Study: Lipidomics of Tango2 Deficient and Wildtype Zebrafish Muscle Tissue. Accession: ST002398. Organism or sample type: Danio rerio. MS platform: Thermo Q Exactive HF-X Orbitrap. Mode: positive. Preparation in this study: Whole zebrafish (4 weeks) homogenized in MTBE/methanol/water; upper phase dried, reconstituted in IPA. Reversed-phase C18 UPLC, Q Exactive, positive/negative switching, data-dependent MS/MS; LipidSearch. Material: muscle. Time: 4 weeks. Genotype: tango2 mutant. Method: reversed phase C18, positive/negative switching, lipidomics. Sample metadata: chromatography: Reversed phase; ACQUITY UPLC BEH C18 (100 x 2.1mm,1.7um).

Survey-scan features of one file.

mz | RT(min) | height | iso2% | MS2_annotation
587.5039 | 14.43 | 2.0e8 | - |
934.7869 | 14.43 | 1.4e8 | - | TG 57:8, C60H100O6 [M+NH4]+
974.8195 | 14.43 | 9.6e7 | 23 | C63H108NO6+
889.7260 | 14.43 | 6.3e7 | - |
949.7875 | 14.45 | 5.2e8 | 22 |
910.7870 | 14.45 | 3.5e8 | 24 |
922.7868 | 14.47 | 1.3e9 | - | TG 56:7, C59H100O6 [M+NH4]+
623.5039 | 14.47 | 1.5e8 | - |
521.4570 | 14.47 | 8.9e7 | - |
549.4884 | 14.49 | 2.9e8 | - | C35H65O4+
794.7241 | 14.49 | 1.5e8 | 15 |
846.7555 | 14.52 | 2.0e9 | - | TG 50:3, C53H96O6 [M+NH4]+
820.7397 | 14.52 | 4.9e8 | 18 | TG 48:2, C51H94O6 [M+NH4]+
547.4727 | 14.52 | 1.8e8 | - | C35H63O4+
523.4729 | 14.52 | 7.3e7 | - |
575.5038 | 14.54 | 6.0e8 | - |
881.7598 | 14.56 | 5.4e8 | - |
903.7418 | 14.56 | 9.9e7 | - |
898.7866 | 14.58 | 6.6e9 | 21 |
599.5038 | 14.58 | 2.1e9 | - |
604.5385 | 14.58 | 2.7e8 | - |
872.7710 | 14.61 | 6.4e9 | 20 |
577.5194 | 14.61 | 7.0e8 | - | C37H69O4+
855.7444 | 14.61 | 4.7e8 | 22 |
573.4882 | 14.63 | 1.2e9 | - |
551.5039 | 14.63 | 2.7e8 | 8 | C35H67O4+
829.7288 | 14.63 | 1.4e8 | 16 | C53H96O6 [M+H]+
877.7261 | 14.65 | 8.7e7 | - |
949.8055 | 14.67 | 1.6e8 | - |
597.4881 | 14.67 | 1.3e8 | - |
834.7552 | 14.69 | 4.7e8 | - | TG 49:2, C52H96O6 [M+NH4]+
625.5194 | 14.69 | 1.2e8 | - | C41H70O5 [M+H-H2O]+
808.7397 | 14.69 | 1.0e8 | 14 |
886.7867 | 14.72 | 3.1e9 | 21 | TG 53:4, C56H100O6 [M+NH4]+
591.5351 | 14.72 | 3.3e8 | 9 |
869.7602 | 14.72 | 2.2e8 | - |
563.5040 | 14.72 | 1.6e8 | - |
537.4884 | 14.72 | 7.3e7 | 6 |
860.7711 | 14.74 | 2.6e9 | 18 | TG 51:3, C54H98O6 [M+NH4]+
924.8018 | 14.74 | 7.6e8 | - | TG 56:6, C59H102O6 [M+NH4]+
